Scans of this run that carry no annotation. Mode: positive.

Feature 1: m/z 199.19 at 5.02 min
82.960 (10), 96.929 (8), 98.012 (8), 122.101 (7), 124.996 (10), 153.015 (14), 154.013 (8), 157.076 (10), 157.884 (37), 167.099 (10), 171.111 (21), 181.028 (100), 182.130 (16), 190.020 (8)

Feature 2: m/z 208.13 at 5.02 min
103.016 (8), 121.892 (5), 130.867 (99), 147.992 (6), 148.983 (45), 150.085 (5), 152.049 (6), 162.042 (11), 163.038 (5), 164.164 (8), 166.043 (15), 180.008 (14), 190.093 (100), 191.053 (18)

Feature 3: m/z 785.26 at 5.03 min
493.261 (8), 537.070 (11), 629.304 (9), 696.016 (8), 697.593 (7), 705.342 (23), 723.137 (22), 727.456 (11), 739.082 (7), 741.216 (18), 749.186 (23), 763.559 (23), 766.971 (100), 768.148 (21)

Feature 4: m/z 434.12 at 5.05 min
345.245 (4), 370.174 (4), 372.326 (12), 381.063 (6), 388.086 (14), 389.101 (10), 390.261 (16), 391.268 (4), 398.015 (24), 398.869 (36), 406.065 (7), 415.239 (30), 416.172 (100), 417.143 (47)

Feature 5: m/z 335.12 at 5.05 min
271.247 (5), 273.261 (7), 275.192 (8), 289.103 (10), 290.079 (7), 291.121 (17), 291.981 (7), 299.023 (11), 300.052 (5), 305.206 (6), 307.163 (7), 316.192 (13), 317.074 (100), 318.076 (18)

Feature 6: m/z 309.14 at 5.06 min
245.213 (4), 246.179 (3), 247.214 (6), 248.132 (5), 249.094 (5), 250.017 (3), 263.050 (10), 264.026 (6), 265.084 (12), 272.979 (9), 281.152 (3), 290.188 (9), 291.104 (100), 292.104 (24)

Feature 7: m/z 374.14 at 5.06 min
284.093 (4), 310.273 (6), 312.224 (8), 327.047 (4), 328.038 (9), 329.244 (9), 330.043 (15), 331.257 (6), 338.102 (18), 339.027 (23), 355.188 (15), 356.188 (100), 357.017 (67), 364.857 (8)

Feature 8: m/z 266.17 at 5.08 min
164.107 (3), 178.172 (3), 192.154 (3), 198.123 (4), 204.080 (4), 206.134 (5), 220.075 (20), 221.040 (5), 222.087 (24), 230.165 (5), 236.119 (4), 238.201 (5), 248.108 (100), 249.044 (15)

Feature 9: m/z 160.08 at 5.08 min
85.953 (6), 97.906 (9), 98.969 (6), 99.967 (19), 101.067 (5), 113.937 (46), 114.987 (6), 115.944 (9), 119.030 (6), 124.111 (5), 127.967 (6), 132.095 (9), 142.007 (100), 143.071 (21)

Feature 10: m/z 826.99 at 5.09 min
368.200 (20), 440.081 (22), 547.973 (20), 640.221 (21), 650.151 (18), 650.866 (42), 766.294 (20), 782.527 (45), 783.163 (20), 790.077 (28), 791.176 (40), 807.975 (53), 808.576 (62), 809.201 (100)

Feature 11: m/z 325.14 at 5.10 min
212.173 (3), 261.095 (5), 263.038 (6), 265.146 (5), 268.085 (96), 269.129 (47), 279.021 (13), 280.052 (5), 281.130 (8), 289.130 (11), 290.160 (4), 295.086 (4), 307.039 (100), 308.031 (19)

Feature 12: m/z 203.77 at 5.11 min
125.872 (13), 144.092 (7), 157.127 (8), 158.032 (14), 159.076 (6), 159.965 (8), 162.068 (9), 167.928 (15), 174.991 (12), 176.034 (10), 185.019 (100), 185.988 (66), 187.088 (12), 189.168 (5)

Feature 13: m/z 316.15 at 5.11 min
234.171 (2), 254.076 (7), 255.195 (3), 256.001 (6), 270.164 (9), 272.142 (6), 273.186 (3), 280.118 (9), 281.057 (4), 288.172 (7), 298.123 (100), 299.049 (21), 306.997 (5)

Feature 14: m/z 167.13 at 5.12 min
107.007 (3), 110.950 (100), 121.020 (6), 123.066 (3), 124.980 (22), 125.982 (15), 132.143 (2), 138.024 (3), 138.990 (10), 140.071 (27), 148.039 (3), 148.965 (44), 149.983 (20)

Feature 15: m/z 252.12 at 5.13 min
164.094 (14), 178.070 (5), 190.109 (6), 191.116 (5), 192.111 (13), 205.142 (5), 206.153 (18), 207.156 (6), 208.095 (9), 224.061 (5), 233.162 (23), 234.073 (100), 235.043 (11), 252.122 (68)

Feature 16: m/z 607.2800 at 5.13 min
483.277 (4), 517.448 (5), 527.436 (4), 543.984 (4), 553.391 (5), 554.196 (5), 560.897 (7), 563.181 (12), 571.233 (18), 572.019 (13), 576.169 (5), 589.094 (100), 590.112 (21), 598.347 (4)

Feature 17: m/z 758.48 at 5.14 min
521.420 (17), 538.288 (15), 664.971 (15), 696.311 (23), 704.768 (22), 714.229 (26), 715.302 (15), 722.327 (29), 728.039 (18), 734.008 (21), 740.004 (100), 740.814 (49), 741.333 (26), 746.127 (17)

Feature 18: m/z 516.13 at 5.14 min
426.510 (3), 452.333 (3), 454.353 (3), 455.212 (3), 456.181 (4), 462.927 (10), 470.092 (12), 471.036 (17), 472.210 (15), 480.110 (22), 480.871 (30), 497.192 (19), 498.103 (100), 499.008 (41)

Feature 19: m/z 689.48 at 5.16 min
408.063 (6), 493.000 (6), 528.912 (5), 610.735 (9), 617.738 (7), 627.324 (8), 628.266 (12), 645.270 (19), 653.035 (30), 654.033 (13), 654.950 (6), 671.173 (100), 672.057 (24), 680.743 (7)

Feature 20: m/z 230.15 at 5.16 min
83.971 (13), 95.938 (8), 96.948 (17), 111.024 (6), 111.915 (9), 113.934 (39), 125.885 (15), 152.084 (7), 170.064 (13), 184.163 (10), 188.189 (11), 194.091 (18), 212.031 (100), 213.062 (13)

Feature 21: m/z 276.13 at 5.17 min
204.236 (5), 214.240 (14), 216.082 (13), 217.082 (6), 218.229 (5), 230.013 (21), 232.085 (28), 233.130 (5), 233.976 (8), 240.208 (10), 241.043 (7), 248.145 (7), 258.096 (100), 259.066 (29)

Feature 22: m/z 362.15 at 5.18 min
274.211 (4), 298.138 (5), 300.109 (8), 302.146 (7), 316.207 (16), 317.126 (10), 318.161 (26), 319.161 (6), 326.151 (18), 327.079 (28), 330.142 (5), 343.131 (15), 344.104 (100), 345.002 (64)

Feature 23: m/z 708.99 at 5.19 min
459.994 (12), 545.358 (9), 638.427 (11), 640.852 (8), 663.290 (21), 664.156 (22), 665.322 (32), 672.124 (20), 672.936 (46), 674.299 (10), 681.605 (10), 690.122 (72), 691.108 (100), 692.107 (14)

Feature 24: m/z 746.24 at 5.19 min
574.564 (13), 592.411 (9), 610.005 (9), 624.770 (23), 655.720 (9), 666.303 (15), 685.375 (13), 692.051 (10), 710.133 (29), 710.983 (8), 715.483 (10), 728.135 (100), 728.993 (13), 736.479 (10)

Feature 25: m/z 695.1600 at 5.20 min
306.118 (6), 464.305 (6), 480.702 (6), 617.122 (6), 622.653 (7), 623.185 (6), 633.372 (20), 651.072 (35), 659.386 (7), 659.987 (15), 660.536 (6), 676.420 (22), 677.129 (100), 678.235 (18)

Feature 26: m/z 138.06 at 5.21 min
81.919 (19), 93.874 (2), 94.938 (6), 95.858 (100), 96.882 (30), 107.102 (6), 108.906 (19), 109.996 (51), 111.052 (71), 119.995 (65), 120.965 (52)

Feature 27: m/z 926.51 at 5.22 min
355.063 (63), 411.345 (31), 504.981 (25), 593.221 (32), 729.813 (31), 732.650 (40), 846.222 (44), 854.834 (29), 873.171 (25), 883.005 (27), 884.229 (33), 890.418 (100), 891.291 (58), 907.936 (51)

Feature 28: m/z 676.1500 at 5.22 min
352.239 (8), 529.977 (7), 613.324 (7), 615.128 (6), 615.728 (7), 631.189 (32), 632.456 (7), 640.138 (6), 645.169 (7), 648.984 (6), 657.107 (65), 658.144 (100), 659.112 (39), 667.750 (8)

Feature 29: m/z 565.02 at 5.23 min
490.309 (4), 502.094 (7), 503.118 (6), 518.118 (6), 519.082 (6), 520.085 (11), 521.217 (14), 528.215 (6), 529.129 (27), 530.076 (7), 546.055 (68), 547.062 (100), 548.055 (11), 555.814 (5)

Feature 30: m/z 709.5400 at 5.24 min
367.088 (10), 524.522 (17), 561.821 (11), 629.334 (24), 646.980 (12), 656.222 (15), 666.147 (13), 673.199 (16), 674.140 (16), 679.208 (11), 684.806 (10), 691.176 (100), 692.084 (73), 700.318 (37)

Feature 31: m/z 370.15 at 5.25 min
290.151 (8), 306.047 (7), 307.073 (4), 308.150 (20), 309.270 (9), 324.052 (12), 325.152 (7), 326.023 (13), 333.204 (5), 334.146 (10), 335.073 (7), 351.124 (47), 352.067 (100), 353.022 (42)

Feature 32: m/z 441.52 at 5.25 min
377.107 (4), 379.289 (6), 379.952 (5), 381.191 (3), 388.137 (3), 395.112 (10), 396.167 (5), 397.077 (9), 398.212 (5), 405.001 (15), 406.066 (12), 423.025 (100), 424.067 (64), 425.089 (6)

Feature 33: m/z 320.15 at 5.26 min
230.106 (8), 234.027 (2), 246.217 (6), 258.112 (11), 260.132 (4), 274.028 (7), 275.125 (2), 276.113 (7), 284.118 (11), 292.131 (3), 302.133 (100), 302.952 (19)

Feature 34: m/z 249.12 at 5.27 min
149.905 (2), 160.209 (2), 163.045 (3), 190.192 (2), 203.114 (13), 204.027 (7), 205.089 (11), 206.202 (3), 206.987 (3), 219.132 (3), 220.966 (9), 230.202 (5), 231.036 (100), 232.070 (10)

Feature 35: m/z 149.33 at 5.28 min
82.935 (23), 87.033 (33), 93.006 (70), 102.996 (15), 103.991 (41), 105.046 (34), 106.050 (11), 106.998 (24), 108.089 (12), 121.018 (54), 121.953 (13), 130.994 (100), 132.066 (95), 139.824 (29)

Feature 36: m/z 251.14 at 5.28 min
164.059 (4), 188.983 (7), 190.034 (6), 191.009 (5), 192.088 (7), 205.079 (16), 206.064 (7), 207.026 (11), 209.009 (4), 221.146 (7), 223.058 (7), 232.014 (14), 233.037 (100), 233.990 (14)

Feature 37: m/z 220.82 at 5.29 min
135.990 (8), 159.999 (6), 161.037 (7), 174.013 (9), 174.995 (16), 176.006 (8), 177.037 (16), 177.986 (8), 179.030 (12), 192.032 (5), 193.123 (10), 202.087 (38), 202.998 (100), 204.094 (9)

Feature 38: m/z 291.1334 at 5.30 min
165.988 (3), 229.127 (3), 230.138 (4), 231.048 (4), 232.188 (3), 245.168 (6), 246.116 (4), 247.167 (10), 255.099 (4), 261.110 (4), 263.142 (3), 272.060 (10), 273.039 (100), 274.083 (8)

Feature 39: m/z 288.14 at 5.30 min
138.043 (3), 151.054 (5), 168.100 (52), 216.115 (3), 228.026 (4), 234.121 (21), 241.981 (8), 243.056 (4), 244.171 (9), 245.205 (3), 252.142 (39), 269.142 (7), 270.037 (100), 270.996 (10)

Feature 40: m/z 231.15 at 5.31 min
96.990 (11), 113.984 (10), 114.886 (6), 126.058 (8), 127.081 (6), 127.936 (7), 171.057 (10), 185.184 (19), 187.011 (26), 189.034 (8), 195.212 (8), 203.045 (10), 213.087 (100), 214.028 (13)

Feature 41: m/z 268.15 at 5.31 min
166.167 (7), 180.023 (6), 193.945 (11), 206.189 (6), 208.034 (10), 211.969 (6), 222.037 (15), 224.074 (8), 225.988 (4), 232.061 (8), 233.123 (5), 240.127 (5), 250.078 (100), 251.050 (12)

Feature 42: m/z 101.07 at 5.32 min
55.922 (16), 56.962 (5), 57.900 (13), 72.925 (46), 83.916 (100)

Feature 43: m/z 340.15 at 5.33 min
182.188 (4), 260.265 (3), 262.105 (3), 278.005 (7), 280.097 (7), 294.093 (9), 296.047 (8), 304.112 (11), 305.067 (4), 310.108 (3), 312.059 (4), 321.077 (10), 322.094 (100), 323.003 (18)

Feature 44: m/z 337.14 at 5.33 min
232.176 (3), 275.168 (6), 277.072 (5), 291.164 (10), 292.055 (7), 293.103 (13), 294.102 (2), 295.151 (2), 301.051 (10), 302.054 (4), 307.227 (6), 309.058 (5), 319.117 (100), 320.078 (19)

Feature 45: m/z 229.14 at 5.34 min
116.019 (9), 128.958 (10), 140.891 (4), 147.004 (11), 159.099 (7), 183.087 (9), 184.119 (4), 185.153 (6), 186.949 (5), 193.044 (8), 198.009 (20), 201.125 (5), 211.034 (100), 212.061 (15)

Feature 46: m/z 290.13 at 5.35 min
168.050 (41), 228.124 (6), 230.115 (15), 234.107 (17), 244.173 (9), 245.062 (6), 246.081 (7), 252.067 (25), 254.163 (8), 262.218 (7), 271.205 (15), 272.105 (100), 273.048 (18), 290.134 (34)

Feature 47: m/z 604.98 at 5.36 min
479.150 (5), 505.706 (5), 515.067 (5), 543.034 (6), 551.187 (7), 559.366 (5), 560.298 (12), 561.237 (14), 568.395 (7), 569.045 (20), 569.876 (14), 586.006 (49), 587.095 (100), 587.980 (17)

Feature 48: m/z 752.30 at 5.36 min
543.383 (9), 645.236 (9), 654.205 (9), 678.700 (9), 680.071 (8), 691.230 (19), 695.425 (7), 706.887 (17), 708.292 (29), 716.096 (11), 716.663 (9), 734.097 (100), 734.952 (20), 735.732 (12)

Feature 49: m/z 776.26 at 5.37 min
567.230 (31), 589.849 (26), 631.999 (48), 696.112 (32), 704.305 (30), 714.040 (37), 722.771 (68), 727.186 (34), 732.127 (97), 740.262 (94), 745.426 (27), 757.684 (47), 758.264 (100), 759.040 (58)

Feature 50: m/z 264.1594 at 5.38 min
178.102 (4), 200.199 (5), 204.143 (11), 206.144 (5), 218.126 (12), 219.110 (7), 220.071 (17), 221.975 (6), 228.175 (10), 234.183 (4), 236.181 (7), 246.096 (100), 247.054 (10), 255.159 (7)

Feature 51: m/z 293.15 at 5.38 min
204.936 (6), 219.066 (5), 231.091 (10), 233.027 (6), 247.122 (14), 248.071 (8), 249.130 (22), 257.068 (8), 261.119 (5), 263.210 (10), 265.096 (7), 274.172 (10), 275.050 (100), 276.105 (18)

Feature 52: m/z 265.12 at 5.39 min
191.012 (2), 202.958 (7), 205.252 (3), 219.003 (11), 220.117 (4), 221.098 (18), 222.027 (2), 223.191 (3), 229.058 (6), 233.038 (4), 235.081 (8), 237.071 (8), 247.013 (100), 248.023 (11)

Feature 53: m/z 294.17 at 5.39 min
220.004 (4), 230.097 (13), 231.205 (5), 231.963 (5), 234.049 (5), 248.117 (16), 249.093 (7), 250.118 (13), 258.117 (10), 264.060 (4), 266.061 (4), 275.296 (5), 276.183 (100), 277.079 (19)

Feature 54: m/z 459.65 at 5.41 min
370.008 (4), 396.954 (5), 398.146 (7), 406.973 (4), 413.136 (8), 414.161 (8), 415.081 (14), 416.130 (15), 423.031 (13), 423.931 (18), 424.826 (10), 441.060 (100), 442.090 (86), 443.089 (18)

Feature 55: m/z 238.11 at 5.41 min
112.005 (2), 123.956 (3), 164.100 (4), 176.112 (2), 178.197 (4), 179.077 (2), 182.211 (2), 192.055 (100), 192.967 (4), 194.037 (7), 196.002 (3), 210.214 (4), 220.103 (59), 221.110 (6)

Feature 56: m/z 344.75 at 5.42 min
270.249 (5), 282.116 (7), 283.009 (6), 284.147 (7), 298.066 (14), 299.018 (15), 300.205 (15), 301.164 (9), 308.113 (14), 309.084 (20), 316.175 (6), 326.044 (88), 327.047 (100), 327.992 (16)

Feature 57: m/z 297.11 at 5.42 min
208.122 (6), 234.016 (6), 235.129 (5), 236.195 (9), 237.174 (6), 250.070 (7), 251.004 (14), 252.147 (7), 253.029 (10), 261.133 (8), 265.057 (5), 278.216 (38), 279.137 (100), 280.071 (16)

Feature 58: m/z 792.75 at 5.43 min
302.029 (8), 363.085 (9), 378.017 (19), 399.201 (7), 406.158 (7), 512.923 (7), 537.643 (14), 681.375 (8), 720.896 (8), 730.137 (17), 748.190 (22), 756.393 (18), 774.185 (100), 775.110 (45)

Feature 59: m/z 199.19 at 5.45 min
81.045 (8), 81.933 (7), 83.972 (8), 97.966 (11), 100.981 (7), 121.089 (7), 139.055 (11), 153.080 (16), 156.991 (13), 157.942 (31), 163.109 (29), 171.224 (15), 180.996 (100), 181.946 (17)

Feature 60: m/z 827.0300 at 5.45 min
422.100 (16), 659.277 (17), 670.073 (20), 696.345 (18), 709.207 (18), 758.125 (18), 774.313 (28), 782.834 (40), 790.394 (18), 791.118 (42), 791.749 (48), 807.644 (26), 808.368 (56), 809.172 (100)

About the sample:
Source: Spheciospongia vesparium
Instrument: 7T LTQ FT Ultra, Thermo Fisher Scientific
This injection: setting: near-shore hard bottom reef; method: reverse phase LC, positive ESI, FT-ICR; treatment: inhalant reef water; material: seawater dissolved organic matter extract
Data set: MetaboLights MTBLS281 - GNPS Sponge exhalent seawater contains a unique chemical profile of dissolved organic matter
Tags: Coral reef sea water
Accession: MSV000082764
